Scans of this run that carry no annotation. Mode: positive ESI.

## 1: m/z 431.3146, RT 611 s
BEGIN PEAKS
429.374 -> 44
429.320 -> 63
429.242 -> 20
429.168 -> 40
414.292 -> 21
398.342 -> 18
393.364 -> 26
393.292 -> 18
391.270 -> 32
384.339 -> 19
374.280 -> 20
349.024 -> 25
332.657 -> 19
311.288 -> 31
309.278 -> 29
294.936 -> 22
293.255 -> 21
271.186 -> 20
267.271 -> 23
261.089 -> 20
252.873 -> 24
226.950 -> 100
198.142 -> 19
173.094 -> 20
171.110 -> 23
158.986 -> 25
133.085 -> 23
109.101 -> 24
END PEAKS

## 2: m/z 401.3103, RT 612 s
BEGIN PEAKS
399.305 -> 8
399.271 -> 16
399.211 -> 10
391.360 -> 7
385.338 -> 9
384.336 -> 26
383.330 -> 100
366.318 -> 8
365.319 -> 15
357.318 -> 10
330.293 -> 8
329.284 -> 13
325.286 -> 11
299.239 -> 8
272.203 -> 7
271.205 -> 7
257.188 -> 18
256.219 -> 8
239.177 -> 10
231.172 -> 10
217.161 -> 7
215.144 -> 19
175.115 -> 11
159.113 -> 11
147.115 -> 8
131.085 -> 7
123.078 -> 8
107.084 -> 8
END PEAKS

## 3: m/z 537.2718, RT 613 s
BEGIN PEAKS
535.398 -> 17
535.330 -> 15
534.449 -> 12
534.364 -> 14
517.280 -> 10
492.314 -> 9
491.303 -> 21
471.797 -> 10
470.323 -> 17
469.329 -> 100
454.217 -> 10
451.207 -> 10
447.336 -> 10
395.327 -> 9
369.117 -> 11
320.858 -> 9
295.047 -> 9
285.149 -> 13
265.953 -> 9
255.058 -> 9
227.067 -> 49
197.977 -> 10
195.132 -> 11
147.124 -> 9
130.161 -> 14
129.991 -> 11
122.098 -> 9
107.084 -> 10
END PEAKS

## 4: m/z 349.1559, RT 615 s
BEGIN PEAKS
347.356 -> 67
347.179 -> 100
347.138 -> 64
346.310 -> 79
270.279 -> 71
252.054 -> 79
216.923 -> 66
160.134 -> 97
149.138 -> 67
END PEAKS

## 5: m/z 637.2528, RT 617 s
BEGIN PEAKS
635.331 -> 25
634.458 -> 27
623.528 -> 20
619.281 -> 23
593.328 -> 32
580.297 -> 30
579.287 -> 48
578.292 -> 100
577.292 -> 23
569.310 -> 38
564.274 -> 21
562.300 -> 22
561.287 -> 36
500.234 -> 18
498.900 -> 38
477.231 -> 23
464.213 -> 24
463.210 -> 26
436.278 -> 20
435.228 -> 22
430.912 -> 19
362.963 -> 17
362.926 -> 45
226.952 -> 59
175.098 -> 17
161.024 -> 20
158.964 -> 36
130.166 -> 20
END PEAKS

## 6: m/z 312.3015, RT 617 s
BEGIN PEAKS
310.171 -> 80
300.144 -> 98
269.204 -> 74
263.186 -> 98
184.889 -> 69
130.127 -> 78
122.100 -> 100
END PEAKS

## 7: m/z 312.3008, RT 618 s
BEGIN PEAKS
310.127 -> 40
269.197 -> 53
258.760 -> 49
244.132 -> 64
243.943 -> 100
228.174 -> 51
209.017 -> 50
205.191 -> 54
203.031 -> 69
185.095 -> 71
165.967 -> 57
158.966 -> 64
130.122 -> 57
116.105 -> 69
END PEAKS

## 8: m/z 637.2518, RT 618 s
BEGIN PEAKS
632.154 -> 16
603.424 -> 20
592.291 -> 16
580.294 -> 22
579.284 -> 32
578.289 -> 54
577.268 -> 19
573.464 -> 16
570.315 -> 19
569.310 -> 30
549.281 -> 33
531.917 -> 18
503.284 -> 17
498.897 -> 22
478.236 -> 63
477.232 -> 37
475.153 -> 16
463.209 -> 28
450.256 -> 16
435.211 -> 19
433.241 -> 16
430.908 -> 70
362.924 -> 66
300.964 -> 16
226.950 -> 100
207.097 -> 16
158.963 -> 53
158.099 -> 20
END PEAKS

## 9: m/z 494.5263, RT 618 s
BEGIN PEAKS
491.371 -> 46
491.333 -> 100
479.326 -> 52
479.235 -> 42
473.355 -> 44
464.270 -> 55
463.280 -> 53
455.348 -> 91
455.124 -> 43
429.163 -> 52
427.288 -> 42
419.353 -> 46
413.271 -> 49
412.253 -> 40
369.407 -> 49
357.207 -> 54
297.142 -> 51
290.794 -> 51
275.155 -> 40
268.304 -> 56
243.849 -> 56
227.129 -> 39
226.956 -> 53
181.051 -> 47
149.096 -> 52
145.084 -> 60
139.143 -> 48
139.056 -> 43
END PEAKS

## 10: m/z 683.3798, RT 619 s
BEGIN PEAKS
681.552 -> 45
681.469 -> 53
681.404 -> 100
681.325 -> 68
679.502 -> 43
635.297 -> 47
615.199 -> 53
613.307 -> 39
581.161 -> 43
570.366 -> 41
566.320 -> 46
557.477 -> 41
507.144 -> 40
502.240 -> 40
456.343 -> 40
444.235 -> 39
411.331 -> 55
403.106 -> 39
362.925 -> 50
349.191 -> 39
310.279 -> 44
299.131 -> 41
297.077 -> 41
288.163 -> 41
277.208 -> 39
269.952 -> 39
226.948 -> 41
191.104 -> 41
END PEAKS

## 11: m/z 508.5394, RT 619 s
BEGIN PEAKS
506.874 -> 51
506.724 -> 44
506.357 -> 86
506.261 -> 41
491.404 -> 100
482.812 -> 48
471.089 -> 59
468.353 -> 67
467.398 -> 48
467.340 -> 80
465.307 -> 41
438.247 -> 41
437.866 -> 45
435.247 -> 55
426.800 -> 43
377.225 -> 46
336.970 -> 41
273.096 -> 50
270.313 -> 41
255.225 -> 41
238.224 -> 40
231.029 -> 77
226.959 -> 59
184.892 -> 48
178.094 -> 44
158.968 -> 62
158.151 -> 56
149.021 -> 41
END PEAKS

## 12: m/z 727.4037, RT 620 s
BEGIN PEAKS
725.344 -> 55
723.460 -> 29
720.295 -> 34
685.428 -> 78
683.250 -> 30
659.460 -> 30
558.200 -> 30
507.389 -> 37
485.408 -> 30
473.112 -> 28
467.361 -> 30
448.753 -> 29
428.298 -> 36
427.244 -> 30
411.255 -> 38
345.937 -> 29
330.150 -> 33
320.964 -> 42
313.194 -> 31
302.159 -> 33
282.075 -> 28
278.050 -> 28
252.875 -> 38
226.948 -> 100
196.170 -> 29
174.097 -> 32
165.086 -> 29
158.963 -> 29
END PEAKS

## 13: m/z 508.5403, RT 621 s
BEGIN PEAKS
506.353 -> 27
505.804 -> 46
505.310 -> 31
498.381 -> 31
492.390 -> 29
491.410 -> 44
491.203 -> 31
471.110 -> 54
467.339 -> 48
465.326 -> 27
465.269 -> 27
441.293 -> 25
439.362 -> 31
439.237 -> 31
430.334 -> 30
423.158 -> 27
384.132 -> 27
382.807 -> 28
343.761 -> 28
306.891 -> 100
284.302 -> 32
283.317 -> 26
270.310 -> 30
265.106 -> 28
256.265 -> 32
254.876 -> 31
216.147 -> 37
161.138 -> 26
END PEAKS

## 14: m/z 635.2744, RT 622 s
BEGIN PEAKS
608.292 -> 6
607.292 -> 12
564.304 -> 12
563.299 -> 32
562.289 -> 42
561.286 -> 100
535.269 -> 6
533.254 -> 10
462.239 -> 5
461.231 -> 16
460.224 -> 9
459.217 -> 5
447.217 -> 5
END PEAKS

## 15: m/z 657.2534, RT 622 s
BEGIN PEAKS
653.594 -> 24
653.407 -> 30
650.073 -> 28
607.228 -> 29
587.288 -> 33
586.290 -> 38
585.284 -> 100
583.269 -> 24
541.225 -> 34
540.260 -> 34
539.243 -> 84
537.212 -> 23
485.228 -> 22
484.222 -> 42
471.133 -> 23
470.207 -> 27
469.194 -> 41
451.313 -> 40
363.250 -> 23
353.166 -> 22
313.984 -> 27
305.072 -> 24
280.188 -> 22
250.777 -> 25
246.135 -> 22
226.946 -> 22
225.118 -> 25
135.002 -> 22
END PEAKS

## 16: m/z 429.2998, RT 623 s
BEGIN PEAKS
427.484 -> 16
427.339 -> 22
427.278 -> 54
415.249 -> 15
410.341 -> 13
406.826 -> 16
371.287 -> 17
367.212 -> 13
362.921 -> 27
311.307 -> 15
301.137 -> 16
276.169 -> 21
264.938 -> 14
259.080 -> 17
257.185 -> 13
241.203 -> 14
231.099 -> 14
227.070 -> 17
226.951 -> 100
221.006 -> 20
219.138 -> 21
213.159 -> 14
189.169 -> 15
181.781 -> 15
165.138 -> 18
158.962 -> 38
135.115 -> 20
109.099 -> 16
END PEAKS

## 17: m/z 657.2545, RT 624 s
BEGIN PEAKS
655.451 -> 20
655.298 -> 18
654.896 -> 15
624.369 -> 13
610.801 -> 14
587.289 -> 33
586.290 -> 36
585.279 -> 65
541.221 -> 36
540.238 -> 23
539.240 -> 100
524.850 -> 15
521.215 -> 15
500.823 -> 13
484.233 -> 23
481.305 -> 15
474.915 -> 14
469.199 -> 38
452.313 -> 19
451.311 -> 27
363.940 -> 16
362.919 -> 13
325.295 -> 14
315.152 -> 13
276.940 -> 15
263.189 -> 14
226.147 -> 16
173.083 -> 15
END PEAKS

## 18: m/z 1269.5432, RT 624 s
BEGIN PEAKS
637.326 -> 12
636.325 -> 47
635.322 -> 100
634.315 -> 8
END PEAKS

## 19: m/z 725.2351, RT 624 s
BEGIN PEAKS
723.498 -> 8
723.447 -> 8
723.409 -> 9
722.522 -> 10
706.468 -> 10
681.275 -> 9
680.298 -> 9
679.289 -> 18
659.303 -> 12
658.307 -> 35
657.300 -> 100
569.478 -> 8
479.321 -> 7
474.910 -> 7
457.125 -> 7
456.266 -> 8
451.319 -> 10
429.485 -> 9
399.288 -> 8
388.084 -> 7
366.114 -> 7
344.274 -> 7
344.071 -> 8
337.168 -> 8
226.946 -> 10
221.151 -> 8
217.110 -> 7
207.140 -> 7
END PEAKS

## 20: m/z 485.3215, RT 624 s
BEGIN PEAKS
483.814 -> 67
483.296 -> 100
483.264 -> 29
483.219 -> 71
482.555 -> 37
482.264 -> 78
453.271 -> 49
443.287 -> 38
443.216 -> 41
351.261 -> 38
315.099 -> 39
313.254 -> 40
311.289 -> 47
283.313 -> 39
279.189 -> 39
231.065 -> 45
219.064 -> 57
216.923 -> 82
191.100 -> 38
175.012 -> 46
133.103 -> 42
132.049 -> 46
83.964 -> 39
END PEAKS

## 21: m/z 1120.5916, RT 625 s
BEGIN PEAKS
985.800 -> 8
881.322 -> 6
810.700 -> 6
771.320 -> 7
678.915 -> 6
673.270 -> 6
659.309 -> 23
658.551 -> 8
658.308 -> 50
657.303 -> 100
655.960 -> 6
653.227 -> 6
587.292 -> 8
586.270 -> 7
572.882 -> 7
564.366 -> 6
560.318 -> 7
539.843 -> 9
508.134 -> 7
491.349 -> 6
487.376 -> 16
486.365 -> 11
485.359 -> 37
483.315 -> 6
445.233 -> 7
341.096 -> 6
265.965 -> 6
237.101 -> 7
END PEAKS

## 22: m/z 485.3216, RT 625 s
BEGIN PEAKS
483.352 -> 18
483.265 -> 51
482.843 -> 24
482.261 -> 100
479.095 -> 24
477.820 -> 28
451.468 -> 25
451.434 -> 21
447.340 -> 16
443.321 -> 20
441.288 -> 44
381.193 -> 20
359.128 -> 23
349.693 -> 25
343.275 -> 23
319.129 -> 29
315.184 -> 23
309.204 -> 23
307.119 -> 23
301.182 -> 33
253.129 -> 31
247.200 -> 21
228.102 -> 28
226.952 -> 21
216.923 -> 20
203.062 -> 25
151.093 -> 27
END PEAKS

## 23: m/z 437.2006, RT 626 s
BEGIN PEAKS
435.293 -> 100
435.208 -> 46
434.279 -> 88
434.240 -> 62
417.363 -> 44
398.259 -> 54
397.231 -> 44
397.001 -> 54
395.342 -> 44
372.158 -> 48
335.173 -> 49
321.870 -> 56
315.148 -> 49
298.350 -> 45
270.315 -> 50
264.081 -> 60
197.127 -> 57
180.124 -> 62
158.963 -> 59
146.981 -> 44
145.099 -> 44
134.958 -> 61
121.097 -> 45
END PEAKS

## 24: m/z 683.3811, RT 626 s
BEGIN PEAKS
681.447 -> 47
680.300 -> 41
679.472 -> 64
657.337 -> 39
656.439 -> 39
647.427 -> 51
618.516 -> 51
614.337 -> 100
613.342 -> 57
567.879 -> 40
465.282 -> 44
461.295 -> 42
425.244 -> 40
420.225 -> 39
406.132 -> 43
405.127 -> 57
375.300 -> 38
343.212 -> 38
321.167 -> 39
310.085 -> 46
309.281 -> 42
285.027 -> 45
259.131 -> 45
223.144 -> 43
217.102 -> 64
189.095 -> 38
180.118 -> 43
167.936 -> 42
END PEAKS

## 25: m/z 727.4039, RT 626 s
BEGIN PEAKS
725.497 -> 85
725.446 -> 79
724.411 -> 42
658.309 -> 48
657.364 -> 69
657.303 -> 100
651.408 -> 39
589.298 -> 45
573.326 -> 47
538.342 -> 39
505.350 -> 39
485.362 -> 40
398.243 -> 36
387.171 -> 39
380.176 -> 36
369.254 -> 55
362.086 -> 53
344.186 -> 37
305.142 -> 45
259.128 -> 38
238.154 -> 38
234.188 -> 39
231.114 -> 39
226.957 -> 40
214.130 -> 46
186.886 -> 39
175.144 -> 38
136.118 -> 48
END PEAKS

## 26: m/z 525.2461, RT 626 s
BEGIN PEAKS
523.368 -> 41
523.325 -> 48
522.596 -> 100
516.841 -> 51
491.380 -> 48
488.834 -> 42
485.362 -> 75
483.342 -> 54
482.284 -> 43
478.351 -> 61
470.252 -> 42
455.260 -> 56
452.335 -> 45
451.253 -> 43
421.915 -> 43
387.289 -> 44
385.318 -> 45
381.155 -> 43
350.348 -> 40
350.270 -> 41
319.134 -> 44
252.873 -> 46
244.039 -> 42
197.077 -> 63
172.976 -> 39
158.976 -> 41
119.088 -> 54
103.985 -> 44
END PEAKS

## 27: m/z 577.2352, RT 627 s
BEGIN PEAKS
575.422 -> 47
575.377 -> 26
573.846 -> 18
562.445 -> 23
551.304 -> 18
550.286 -> 85
549.281 -> 100
522.290 -> 29
522.255 -> 26
521.286 -> 18
521.248 -> 34
504.248 -> 40
503.245 -> 88
477.223 -> 22
476.216 -> 27
469.312 -> 18
464.236 -> 22
461.196 -> 26
455.392 -> 19
452.310 -> 19
449.235 -> 18
421.233 -> 40
420.234 -> 38
334.187 -> 18
310.304 -> 20
199.090 -> 23
187.038 -> 18
158.963 -> 21
END PEAKS

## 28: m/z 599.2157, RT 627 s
BEGIN PEAKS
597.292 -> 84
597.258 -> 52
596.569 -> 54
596.387 -> 97
595.873 -> 51
595.384 -> 75
585.255 -> 51
573.288 -> 56
553.698 -> 57
531.298 -> 51
527.315 -> 59
499.204 -> 63
498.195 -> 100
492.378 -> 52
469.252 -> 52
465.214 -> 54
457.411 -> 62
452.306 -> 53
431.363 -> 71
430.897 -> 49
378.902 -> 49
341.048 -> 57
306.182 -> 61
176.032 -> 66
173.151 -> 52
158.066 -> 49
156.074 -> 49
133.025 -> 51
END PEAKS

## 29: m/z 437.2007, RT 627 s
BEGIN PEAKS
435.345 -> 64
435.306 -> 85
434.323 -> 80
434.291 -> 100
421.401 -> 59
421.356 -> 83
375.316 -> 68
375.277 -> 78
318.194 -> 83
290.899 -> 66
285.734 -> 83
279.166 -> 98
277.185 -> 88
251.101 -> 68
232.978 -> 81
184.889 -> 61
144.101 -> 73
137.100 -> 71
END PEAKS

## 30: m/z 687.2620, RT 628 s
BEGIN PEAKS
687.252 -> 50
685.444 -> 27
685.377 -> 19
684.439 -> 41
683.432 -> 49
661.286 -> 18
658.491 -> 18
657.298 -> 54
656.298 -> 100
643.325 -> 17
600.259 -> 25
599.251 -> 48
592.293 -> 27
581.248 -> 31
556.239 -> 27
542.219 -> 19
541.221 -> 44
510.195 -> 24
509.193 -> 36
505.344 -> 19
435.215 -> 19
400.171 -> 17
356.090 -> 17
306.847 -> 20
294.941 -> 20
230.035 -> 17
172.116 -> 18
158.968 -> 24
END PEAKS

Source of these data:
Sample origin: Cyanobacteria
Mass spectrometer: maXis
Preparation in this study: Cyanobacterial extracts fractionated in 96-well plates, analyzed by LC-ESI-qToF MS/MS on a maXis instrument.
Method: LC-ESI-qToF MS/MS, maXis
Dataset: Cyanobacteria
